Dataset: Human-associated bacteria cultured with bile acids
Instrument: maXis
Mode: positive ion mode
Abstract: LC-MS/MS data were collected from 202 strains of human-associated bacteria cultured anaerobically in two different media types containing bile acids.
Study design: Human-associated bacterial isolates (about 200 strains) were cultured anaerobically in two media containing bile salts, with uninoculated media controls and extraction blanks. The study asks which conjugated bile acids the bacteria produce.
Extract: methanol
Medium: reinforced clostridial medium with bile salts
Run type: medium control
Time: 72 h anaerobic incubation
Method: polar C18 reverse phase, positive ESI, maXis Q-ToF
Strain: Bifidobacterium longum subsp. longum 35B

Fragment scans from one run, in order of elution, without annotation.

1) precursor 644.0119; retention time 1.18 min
m/z 127.086,"57" 129.101,"60" 130.112,"37" 157.095,"56" 158.091,"53" 175.121,"96" 217.087,"51" 244.166,"76" 413.226,"58" 451.194,"48" 486.221,"41" 487.214,"100" 488.215,"78" 583.077,"43"

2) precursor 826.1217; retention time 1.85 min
m/z 188.069,"30" 189.071,"3" 205.097,"14" 540.006,"3" 622.030,"100" 623.036,"10" 624.037,"3" 644.008,"2"

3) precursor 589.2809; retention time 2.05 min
m/z 174.091,"8" 187.108,"53" 202.083,"52" 251.066,"7" 257.130,"12" 259.103,"8" 267.110,"5" 268.091,"5" 285.119,"100" 286.109,"12" 303.130,"52" 356.192,"7" 384.186,"19" 402.194,"5"

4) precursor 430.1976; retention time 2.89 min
m/z 86.095,"19" 129.100,"14" 260.132,"11" 310.158,"51" 310.662,"20" 316.140,"24" 317.134,"8" 330.139,"13" 380.166,"9" 380.664,"100" 381.164,"77" 381.672,"17" 407.193,"14" 430.199,"82"

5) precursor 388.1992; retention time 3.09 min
m/z 171.148,"100" 177.103,"30" 297.137,"24" 311.142,"33" 320.142,"33" 346.677,"37" 347.179,"19" 353.153,"16" 359.664,"27" 360.666,"27" 361.661,"30" 368.671,"62" 369.168,"27" 385.172,"16"

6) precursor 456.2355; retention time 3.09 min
m/z 120.082,"5" 136.075,"100" 137.082,"4" 199.113,"6" 207.148,"5" 229.151,"4" 235.145,"38" 236.142,"4" 292.124,"6" 325.164,"4" 344.184,"3" 383.238,"5" 405.203,"5" 439.198,"7"

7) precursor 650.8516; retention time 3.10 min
m/z 86.095,"6" 155.082,"7" 173.127,"10" 183.148,"9" 201.123,"32" 213.086,"8" 230.114,"100" 231.114,"9" 244.126,"6" 300.194,"23" 337.225,"19" 365.218,"21" 594.321,"10" 609.342,"11"

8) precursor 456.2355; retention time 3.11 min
m/z 120.082,"10" 136.076,"100" 137.079,"16" 183.113,"6" 195.095,"5" 217.140,"5" 227.099,"5" 229.153,"6" 235.143,"31" 236.146,"5" 263.146,"8" 325.167,"9" 325.673,"5" 405.208,"13"

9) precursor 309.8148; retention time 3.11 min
m/z 86.096,"82" 109.069,"17" 136.075,"100" 156.082,"15" 165.053,"17" 193.101,"13" 197.017,"16" 212.965,"16" 231.098,"13" 232.096,"15" 237.118,"15" 249.096,"13" 284.094,"14" 305.118,"19"

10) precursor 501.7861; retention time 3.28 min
m/z 86.096,"24" 120.079,"29" 136.074,"24" 155.083,"19" 185.166,"53" 213.159,"16" 217.133,"35" 229.154,"100" 230.158,"27" 233.127,"15" 245.130,"17" 286.176,"17" 383.229,"31" 399.200,"15"

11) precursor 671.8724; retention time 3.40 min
m/z 120.079,"19" 129.102,"20" 157.069,"17" 169.135,"62" 197.131,"55" 198.131,"17" 206.143,"15" 296.195,"100" 355.046,"18" 367.272,"20" 395.269,"54" 474.735,"23" 558.818,"15" 671.871,"19"

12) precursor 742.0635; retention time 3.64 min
m/z 86.096,"30" 120.079,"14" 183.110,"12" 200.140,"100" 211.109,"9" 228.134,"23" 245.114,"11" 474.736,"11" 604.840,"10" 633.677,"12" 666.015,"36" 666.363,"41" 666.691,"44" 668.029,"13"

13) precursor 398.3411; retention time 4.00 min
m/z 84.078,"9" 115.958,"8" 130.887,"10" 136.083,"11" 160.919,"9" 229.087,"9" 260.957,"9" 279.906,"16" 306.180,"8" 328.904,"8" 328.993,"8" 340.092,"8" 381.144,"8" 398.340,"100"

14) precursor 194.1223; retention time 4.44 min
m/z 98.062,"5" 107.049,"63" 108.051,"6" 125.943,"7" 135.043,"100" 136.048,"11" 150.093,"7" 152.089,"4" 156.093,"6" 170.918,"4" 176.085,"4" 177.101,"5"

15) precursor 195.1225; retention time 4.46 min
m/z 96.940,"11" 98.071,"6" 99.995,"5" 107.048,"22" 126.077,"5" 133.966,"4" 135.044,"100" 136.051,"13" 148.036,"6" 157.919,"7" 191.019,"6"

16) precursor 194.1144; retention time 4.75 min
m/z 79.019,"10" 97.991,"6" 107.048,"40" 108.055,"4" 118.065,"10" 119.956,"13" 135.043,"100" 147.074,"8" 194.117,"20"

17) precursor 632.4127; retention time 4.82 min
m/z 245.154,"3" 337.252,"3" 355.264,"100" 356.267,"26" 357.271,"6" 373.274,"20" 374.276,"6" 431.276,"25" 432.281,"4" 447.243,"14" 448.245,"4" 465.253,"32" 466.254,"6" 483.266,"4"

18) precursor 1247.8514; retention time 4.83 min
m/z 355.263,"2" 373.273,"4" 431.277,"100" 432.281,"24" 433.285,"3" 449.287,"6" 632.410,"2" 839.564,"56" 840.568,"28" 841.573,"9" 855.530,"3"

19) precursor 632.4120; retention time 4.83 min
m/z 245.154,"3" 337.254,"6" 355.263,"100" 356.266,"27" 373.273,"23" 374.280,"8" 401.250,"3" 431.278,"25" 432.282,"6" 447.243,"17" 448.244,"5" 465.254,"23" 466.253,"5" 483.261,"5"

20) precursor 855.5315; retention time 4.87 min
m/z 355.272,"6" 431.275,"38" 432.275,"11" 447.248,"64" 448.250,"11" 453.262,"37" 454.262,"8" 455.266,"9" 465.249,"54" 466.253,"16" 483.263,"20" 651.377,"8" 651.876,"9" 855.536,"100"

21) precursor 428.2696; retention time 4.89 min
m/z 145.100,"3" 159.115,"4" 213.162,"3" 227.142,"3" 227.181,"3" 245.153,"5" 247.170,"4" 337.253,"6" 355.263,"100" 356.266,"31" 357.269,"4" 373.276,"4" 393.210,"4" 411.218,"6"

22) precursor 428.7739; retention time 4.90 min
m/z 119.085,"3" 159.115,"3" 161.132,"3" 199.150,"3" 213.164,"4" 227.180,"3" 245.152,"6" 247.172,"3" 337.252,"5" 355.263,"100" 356.265,"24" 357.269,"5" 373.274,"4" 411.220,"9"

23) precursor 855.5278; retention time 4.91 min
m/z 285.124,"6" 355.260,"15" 431.279,"16" 432.282,"22" 447.243,"45" 448.251,"10" 453.261,"41" 465.254,"76" 466.255,"28" 467.260,"7" 483.258,"21" 642.874,"9" 651.385,"13" 855.522,"100"

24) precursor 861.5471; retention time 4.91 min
m/z 86.094,"7" 120.081,"5" 355.264,"26" 373.265,"7" 431.279,"49" 432.279,"21" 435.246,"9" 453.260,"100" 454.261,"58" 455.264,"6" 471.271,"15" 651.378,"8" 857.557,"9" 861.548,"29"

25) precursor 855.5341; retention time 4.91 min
m/z 355.261,"12" 356.272,"9" 431.280,"24" 447.245,"37" 448.248,"13" 453.260,"22" 454.257,"8" 456.250,"7" 465.250,"62" 466.253,"14" 483.263,"21" 484.263,"10" 651.385,"11" 855.528,"100"

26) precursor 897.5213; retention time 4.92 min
m/z 201.129,"4" 357.271,"5" 431.273,"11" 453.251,"9" 489.235,"100" 490.237,"25" 491.240,"19" 643.408,"4" 652.385,"3" 662.379,"4" 830.140,"4" 855.529,"5" 861.543,"10" 862.532,"4"

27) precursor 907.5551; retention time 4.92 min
m/z 355.266,"13" 431.274,"8" 453.257,"100" 454.263,"20" 455.263,"6" 471.278,"7" 501.191,"5" 633.356,"8" 633.879,"7" 651.383,"11" 651.875,"13" 652.386,"6" 861.543,"46" 862.543,"19"

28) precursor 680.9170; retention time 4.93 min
m/z 90.976,"16" 355.055,"11" 355.267,"100" 356.265,"52" 357.262,"14" 373.271,"50" 428.772,"14" 447.748,"10" 483.267,"14" 595.213,"11" 632.909,"12" 639.192,"12" 651.894,"13" 652.382,"19"

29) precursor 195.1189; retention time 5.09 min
m/z 84.961,"5" 86.966,"7" 91.055,"8" 107.049,"73" 107.958,"5" 108.049,"6" 125.112,"6" 135.043,"100" 135.074,"7" 136.046,"11" 162.916,"5" 169.130,"5" 174.970,"5" 192.978,"5"

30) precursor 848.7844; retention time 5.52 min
m/z 152.151,"11" 191.063,"14" 242.942,"9" 298.136,"10" 325.107,"8" 425.900,"9" 435.887,"9" 437.193,"100" 438.203,"21" 548.722,"9" 574.828,"11" 598.950,"11" 685.848,"12" 738.945,"11"

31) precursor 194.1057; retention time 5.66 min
m/z 77.038,"5" 106.937,"3" 107.049,"71" 108.124,"3" 120.074,"5" 124.085,"6" 135.043,"100" 147.088,"6" 158.076,"5"

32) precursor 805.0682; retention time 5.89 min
m/z 357.278,"4" 415.282,"100" 416.285,"22" 417.287,"3" 433.292,"16" 434.296,"4"

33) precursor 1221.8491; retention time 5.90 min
m/z 437.265,"53" 438.269,"11" 439.268,"3" 823.550,"4" 824.537,"15" 825.548,"11" 826.549,"3" 827.537,"3" 828.547,"2" 829.557,"100" 830.560,"55" 831.561,"13" 832.569,"2"

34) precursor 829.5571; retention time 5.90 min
m/z 415.283,"8" 416.282,"3" 437.191,"25" 437.264,"100" 438.195,"6" 438.267,"28" 439.266,"3" 455.280,"4" 829.551,"4"

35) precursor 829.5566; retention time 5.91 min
m/z 415.285,"13" 416.284,"3" 433.290,"3" 435.250,"3" 437.195,"30" 437.262,"100" 438.194,"7" 438.267,"29" 439.270,"5" 455.275,"2" 757.529,"2" 829.553,"6"

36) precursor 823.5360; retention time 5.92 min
m/z 411.188,"3" 415.282,"12" 416.286,"7" 431.253,"11" 432.257,"11" 437.192,"9" 437.265,"27" 449.249,"6" 468.268,"4" 618.883,"5" 627.389,"17" 627.894,"12" 628.384,"5" 823.537,"100"

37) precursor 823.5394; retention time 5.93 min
m/z 415.270,"21" 431.246,"25" 432.256,"13" 433.256,"12" 437.191,"29" 437.265,"82" 449.259,"46" 450.259,"21" 451.258,"13" 467.262,"44" 468.268,"12" 627.389,"15" 627.890,"19" 823.538,"100"

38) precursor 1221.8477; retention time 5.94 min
m/z 437.264,"54" 438.268,"16" 757.523,"2" 823.540,"5" 824.543,"16" 825.542,"13" 826.542,"4" 827.532,"4" 829.558,"100" 830.560,"56" 831.563,"14" 832.566,"5"

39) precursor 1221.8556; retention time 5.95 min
m/z 437.264,"83" 438.265,"18" 455.271,"2" 823.542,"5" 824.540,"13" 825.545,"13" 826.555,"4" 827.529,"2" 828.547,"3" 829.439,"2" 829.557,"100" 830.561,"58" 831.568,"10" 832.562,"3"

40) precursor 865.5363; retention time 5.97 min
m/z 80.948,"18" 393.306,"7" 415.280,"5" 417.369,"6" 433.278,"6" 437.264,"29" 438.270,"14" 451.213,"7" 473.242,"100" 474.237,"19" 475.235,"15" 476.244,"22" 617.351,"6" 830.562,"6"

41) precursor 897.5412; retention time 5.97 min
m/z 88.038,"8" 101.070,"9" 184.079,"8" 437.265,"22" 439.274,"16" 467.278,"9" 500.279,"12" 534.287,"7" 824.532,"7" 841.439,"7" 851.535,"100" 852.536,"50" 853.650,"7" 854.543,"9"

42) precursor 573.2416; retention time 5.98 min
m/z 207.135,"8" 216.949,"10" 247.165,"7" 279.199,"9" 281.752,"9" 358.280,"10" 419.241,"7" 431.256,"9" 437.265,"100" 438.266,"44" 449.264,"19" 544.207,"7" 549.188,"7" 570.305,"7"

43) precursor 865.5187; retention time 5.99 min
m/z 80.948,"15" 437.260,"51" 438.266,"18" 461.245,"11" 468.274,"9" 473.238,"100" 474.247,"27" 475.236,"55" 476.237,"9" 477.246,"10" 510.190,"8" 742.062,"9" 823.522,"11" 831.596,"9"

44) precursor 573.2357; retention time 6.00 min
m/z 181.034,"5" 218.989,"5" 240.963,"5" 371.175,"7" 431.247,"5" 437.265,"100" 438.266,"39" 439.271,"6" 452.263,"5" 467.288,"7" 479.199,"7" 505.244,"17" 529.230,"5" 531.161,"6"

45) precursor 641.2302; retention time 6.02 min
m/z 159.114,"9" 203.097,"11" 226.946,"8" 228.888,"8" 433.260,"8" 437.193,"8" 437.264,"100" 438.272,"11" 449.240,"8" 505.250,"25" 506.254,"8" 537.198,"9" 573.249,"17" 581.153,"11"

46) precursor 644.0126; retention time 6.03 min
m/z 90.974,"13" 128.959,"11" 167.070,"7" 172.961,"7" 236.926,"8" 432.249,"7" 437.263,"100" 438.269,"29" 505.259,"22" 506.259,"9" 507.256,"7" 539.225,"9" 573.246,"21" 576.997,"8"

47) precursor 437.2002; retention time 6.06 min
m/z 123.079,"46" 128.953,"48" 147.117,"48" 149.127,"100" 158.960,"75" 175.031,"57" 192.938,"60" 205.091,"72" 208.064,"79" 247.174,"97" 288.974,"48" 322.078,"48" 359.285,"49" 371.163,"51"

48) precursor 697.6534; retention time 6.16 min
m/z 193.066,"9" 226.952,"50" 268.941,"9" 360.322,"100" 361.327,"40" 362.891,"9" 378.905,"9" 388.809,"12" 424.839,"12" 437.213,"13" 455.267,"11" 495.201,"11" 510.822,"9" 623.175,"10"

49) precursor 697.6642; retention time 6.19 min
m/z 107.964,"14" 159.967,"8" 226.953,"24" 270.867,"10" 288.922,"9" 294.880,"8" 360.325,"100" 361.320,"30" 362.327,"9" 400.861,"10" 416.281,"8" 437.190,"14" 473.189,"9" 688.791,"8"

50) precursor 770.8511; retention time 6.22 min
m/z 90.975,"15" 144.016,"10" 162.938,"7" 226.949,"26" 262.935,"8" 305.917,"6" 360.853,"7" 362.924,"10" 377.254,"8" 399.934,"7" 430.900,"7" 437.194,"100" 462.864,"7" 767.366,"8"

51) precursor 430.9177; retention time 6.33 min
m/z 90.976,"100" 135.076,"9" 139.115,"7" 158.966,"22" 176.977,"5" 184.889,"13" 206.924,"8" 226.957,"12" 278.182,"6" 311.300,"26" 311.368,"6" 312.295,"11" 312.319,"11" 362.248,"9"

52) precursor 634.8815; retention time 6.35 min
m/z 90.978,"17" 158.966,"33" 202.951,"12" 226.952,"100" 235.173,"14" 294.865,"16" 296.270,"15" 297.151,"8" 304.931,"10" 320.931,"8" 438.199,"8" 470.305,"9" 477.845,"8" 569.254,"9"

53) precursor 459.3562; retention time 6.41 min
m/z 91.980,"6" 128.952,"6" 130.157,"7" 184.987,"5" 215.025,"5" 312.298,"6" 314.070,"7" 321.145,"6" 381.717,"6" 410.230,"6" 418.285,"5" 446.283,"5" 457.154,"9" 459.357,"100"

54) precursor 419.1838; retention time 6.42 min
m/z 99.042,"12" 125.058,"10" 146.984,"10" 161.099,"9" 161.118,"10" 189.005,"7" 221.057,"8" 281.889,"7" 287.116,"9" 321.134,"7" 322.137,"7" 338.337,"7" 347.839,"12" 419.183,"100"

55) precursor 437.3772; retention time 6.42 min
m/z 95.083,"80" 100.116,"75" 136.086,"54" 142.966,"64" 161.135,"48" 184.888,"100" 246.221,"70" 246.893,"61" 332.859,"86" 385.309,"70" 386.292,"53" 403.275,"51" 403.322,"72" 434.284,"55"

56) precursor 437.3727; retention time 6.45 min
m/z 95.086,"100" 171.114,"51" 173.135,"82" 184.891,"62" 185.890,"90" 197.153,"56" 220.173,"52" 223.092,"70" 279.119,"51" 299.165,"70" 303.269,"49" 359.332,"72" 373.216,"86" 403.350,"77"

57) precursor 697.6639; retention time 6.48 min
m/z 89.059,"6" 90.976,"6" 109.107,"7" 158.966,"12" 226.953,"22" 294.858,"9" 310.937,"5" 360.320,"100" 361.325,"21" 362.325,"5" 406.936,"7" 437.204,"6" 453.786,"6" 488.879,"6"

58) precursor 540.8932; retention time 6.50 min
m/z 80.946,"8" 90.974,"10" 192.953,"10" 200.950,"100" 226.883,"12" 226.952,"9" 245.137,"12" 250.935,"8" 264.925,"9" 299.295,"8" 333.890,"8" 404.972,"9" 412.089,"8" 539.325,"17"

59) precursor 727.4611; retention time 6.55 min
m/z 181.169,"10" 184.075,"8" 193.080,"8" 252.875,"16" 310.920,"9" 320.861,"15" 389.941,"9" 406.712,"10" 418.803,"8" 478.208,"12" 485.868,"9" 540.421,"8" 724.568,"8" 727.459,"100"

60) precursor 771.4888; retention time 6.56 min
m/z 90.977,"21" 174.951,"14" 184.072,"26" 226.954,"100" 320.866,"11" 362.852,"14" 362.930,"17" 430.908,"27" 437.194,"80" 438.193,"13" 439.195,"15" 501.217,"12" 706.392,"10" 771.486,"78"

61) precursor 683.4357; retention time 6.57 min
m/z 190.950,"6" 262.103,"5" 280.928,"11" 319.157,"10" 345.234,"12" 347.067,"5" 349.904,"5" 355.065,"5" 422.229,"6" 451.202,"5" 611.129,"5" 644.992,"7" 681.468,"5" 683.440,"100"

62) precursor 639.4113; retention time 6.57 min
m/z 80.948,"9" 125.975,"9" 184.887,"10" 200.951,"40" 226.954,"15" 264.932,"9" 269.143,"8" 283.265,"15" 301.143,"27" 322.901,"11" 377.244,"9" 445.001,"8" 636.434,"8" 639.406,"100"

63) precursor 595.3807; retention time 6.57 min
m/z 145.928,"11" 184.887,"10" 190.924,"16" 237.113,"14" 253.044,"11" 253.872,"11" 261.167,"13" 264.935,"20" 320.867,"27" 336.923,"11" 394.888,"12" 414.752,"12" 593.361,"11" 595.387,"100"

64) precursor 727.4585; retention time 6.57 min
m/z 162.016,"13" 200.952,"28" 241.788,"16" 249.028,"11" 253.880,"12" 260.954,"12" 320.860,"16" 341.073,"16" 393.301,"12" 420.902,"12" 487.219,"12" 502.875,"15" 590.519,"14" 727.462,"100"

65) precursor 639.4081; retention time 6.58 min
m/z 90.976,"15" 163.027,"6" 163.076,"7" 172.066,"7" 186.085,"7" 200.950,"16" 226.947,"6" 264.937,"6" 310.926,"7" 311.286,"10" 388.956,"7" 413.935,"6" 600.381,"8" 639.408,"100"

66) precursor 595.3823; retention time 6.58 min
m/z 184.890,"10" 185.890,"15" 200.948,"9" 221.157,"8" 252.875,"47" 257.921,"9" 284.851,"8" 311.297,"11" 320.862,"18" 326.025,"9" 342.085,"8" 346.235,"8" 410.114,"8" 595.380,"100"

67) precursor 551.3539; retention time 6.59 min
m/z 93.033,"8" 119.083,"4" 212.037,"7" 214.020,"6" 278.170,"5" 281.100,"5" 287.143,"6" 299.202,"8" 346.791,"7" 348.892,"5" 499.250,"5" 506.271,"4" 548.380,"5" 551.351,"100"

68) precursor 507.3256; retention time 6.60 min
m/z 121.026,"7" 128.950,"25" 133.091,"11" 144.037,"8" 162.909,"8" 184.892,"8" 185.892,"6" 228.231,"7" 238.926,"9" 254.885,"10" 321.202,"9" 437.277,"8" 505.323,"11" 507.327,"100"

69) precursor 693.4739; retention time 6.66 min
m/z 158.962,"34" 200.953,"16" 226.954,"46" 240.136,"10" 268.864,"9" 285.010,"9" 360.321,"15" 408.352,"9" 419.231,"9" 441.304,"9" 488.904,"9" 489.328,"12" 633.251,"9" 693.479,"100"

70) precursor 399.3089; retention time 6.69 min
m/z 93.073,"8" 129.016,"9" 139.005,"9" 141.125,"7" 163.118,"11" 165.160,"11" 185.077,"8" 191.065,"7" 221.108,"9" 277.284,"9" 287.122,"8" 309.230,"8" 344.211,"7" 399.307,"100"

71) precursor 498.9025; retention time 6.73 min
m/z 83.061,"28" 90.978,"43" 158.905,"9" 158.964,"100" 159.963,"12" 182.895,"7" 184.888,"11" 226.950,"32" 252.876,"8" 426.212,"9" 437.219,"10" 496.332,"22" 496.826,"19" 497.336,"13"

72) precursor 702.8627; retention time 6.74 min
m/z 90.978,"24" 117.013,"6" 158.964,"54" 184.889,"9" 200.972,"7" 224.881,"7" 226.951,"100" 257.055,"6" 294.863,"30" 294.942,"11" 295.960,"6" 362.924,"11" 363.136,"6" 480.810,"6"

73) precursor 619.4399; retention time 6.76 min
m/z 267.937,"13" 289.946,"13" 311.949,"16" 351.960,"14" 393.968,"22" 396.959,"10" 413.976,"14" 455.983,"15" 475.988,"41" 477.989,"46" 540.005,"100" 541.006,"19" 558.015,"24" 619.439,"66"

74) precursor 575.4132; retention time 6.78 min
m/z 83.060,"6" 103.052,"6" 158.965,"6" 189.092,"9" 200.955,"7" 300.285,"6" 301.148,"9" 303.965,"5" 346.778,"10" 394.216,"6" 437.188,"10" 573.404,"10" 573.441,"7" 575.414,"100"

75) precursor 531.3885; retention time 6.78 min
m/z 90.975,"22" 132.989,"10" 158.965,"12" 173.087,"9" 184.880,"13" 191.097,"9" 199.098,"8" 200.953,"12" 226.947,"9" 256.255,"12" 283.265,"11" 363.296,"9" 528.498,"9" 531.387,"100"

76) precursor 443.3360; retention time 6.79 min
m/z 90.979,"4" 123.081,"4" 128.951,"4" 175.150,"4" 184.887,"6" 186.913,"4" 205.048,"5" 262.867,"5" 359.021,"5" 376.334,"5" 385.293,"4" 425.304,"4" 441.375,"6" 443.332,"100"

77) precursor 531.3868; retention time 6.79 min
m/z 83.087,"6" 90.976,"25" 158.966,"20" 175.139,"6" 226.886,"9" 226.950,"12" 229.237,"6" 283.265,"92" 284.265,"19" 385.213,"7" 416.247,"6" 483.249,"6" 529.413,"9" 531.389,"100"

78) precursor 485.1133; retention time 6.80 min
m/z 85.063,"10" 90.978,"20" 103.014,"11" 121.036,"14" 125.097,"10" 163.148,"11" 165.053,"10" 184.890,"10" 228.229,"10" 240.232,"10" 283.257,"11" 324.845,"12" 437.272,"10" 485.111,"100"

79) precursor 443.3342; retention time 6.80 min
m/z 175.014,"9" 184.881,"9" 213.059,"11" 240.906,"5" 242.849,"8" 291.269,"5" 302.859,"6" 357.268,"5" 359.020,"7" 373.337,"8" 377.240,"7" 386.098,"4" 441.417,"6" 443.332,"100"

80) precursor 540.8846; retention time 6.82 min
m/z 90.976,"15" 100.958,"4" 158.960,"7" 200.953,"100" 256.262,"20" 283.240,"8" 283.265,"7" 284.290,"17" 302.303,"4" 311.296,"36" 320.870,"4" 397.271,"4" 502.336,"5" 538.308,"6"

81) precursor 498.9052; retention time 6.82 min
m/z 83.060,"22" 90.977,"100" 158.964,"76" 182.899,"9" 184.071,"8" 184.887,"24" 212.237,"35" 226.950,"34" 230.249,"10" 231.251,"8" 311.296,"29" 453.257,"8" 481.828,"8" 496.831,"13"

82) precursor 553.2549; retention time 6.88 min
m/z 90.977,"2" 128.950,"2" 184.890,"2" 200.945,"2" 234.158,"2" 307.172,"2" 388.349,"2" 411.255,"2" 419.185,"5" 491.310,"2" 550.628,"11" 551.357,"3" 551.642,"12" 553.254,"100"

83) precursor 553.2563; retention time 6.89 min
m/z 90.975,"3" 119.084,"2" 128.953,"2" 158.964,"2" 164.920,"2" 184.888,"2" 283.254,"1" 311.289,"2" 419.183,"8" 420.187,"4" 550.630,"18" 551.319,"2" 551.626,"5" 553.256,"100"

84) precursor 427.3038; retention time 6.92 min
m/z 82.946,"4" 90.976,"100" 135.032,"4" 158.964,"34" 184.890,"7" 192.115,"5" 226.949,"36" 237.107,"4" 242.844,"4" 357.140,"7" 358.148,"5" 373.835,"4" 425.285,"15" 427.300,"33"

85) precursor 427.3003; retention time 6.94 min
m/z 90.976,"100" 151.023,"6" 158.963,"58" 171.002,"6" 184.889,"8" 189.015,"13" 226.951,"29" 256.081,"7" 256.259,"7" 301.144,"15" 315.119,"5" 357.142,"14" 425.288,"23" 427.305,"50"

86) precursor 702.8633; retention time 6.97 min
m/z 90.975,"22" 158.964,"41" 200.951,"8" 226.952,"100" 228.954,"9" 235.124,"4" 294.961,"5" 362.846,"5" 362.923,"8" 371.171,"5" 437.190,"4" 565.003,"4" 699.483,"4" 699.990,"4"

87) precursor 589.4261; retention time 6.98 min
m/z 90.975,"9" 182.893,"8" 184.889,"11" 200.950,"9" 250.176,"23" 252.875,"19" 283.264,"20" 301.208,"9" 320.861,"11" 519.841,"7" 525.368,"9" 587.498,"12" 587.549,"23" 589.427,"100"

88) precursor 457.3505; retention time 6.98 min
m/z 90.977,"4" 123.043,"6" 154.969,"4" 158.967,"5" 164.933,"3" 184.886,"37" 214.120,"3" 252.873,"14" 269.246,"3" 273.230,"6" 391.312,"4" 415.271,"3" 455.253,"9" 457.349,"100"

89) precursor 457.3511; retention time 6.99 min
m/z 170.968,"6" 175.095,"5" 184.890,"31" 185.891,"7" 185.983,"5" 252.876,"5" 252.964,"4" 255.057,"4" 330.136,"6" 413.262,"4" 414.204,"4" 416.243,"4" 455.271,"6" 457.349,"100"

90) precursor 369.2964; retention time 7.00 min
m/z 181.084,"10" 186.896,"20" 200.955,"11" 212.238,"10" 237.111,"8" 253.157,"7" 285.007,"13" 299.063,"7" 333.160,"9" 343.059,"5" 367.187,"9" 367.224,"7" 369.297,"100"

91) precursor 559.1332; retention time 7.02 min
m/z 80.947,"5" 90.976,"13" 102.090,"3" 158.964,"9" 200.951,"3" 216.924,"4" 216.941,"5" 218.921,"3" 226.947,"3" 283.263,"9" 311.291,"6" 312.299,"6" 357.153,"4" 559.130,"100"
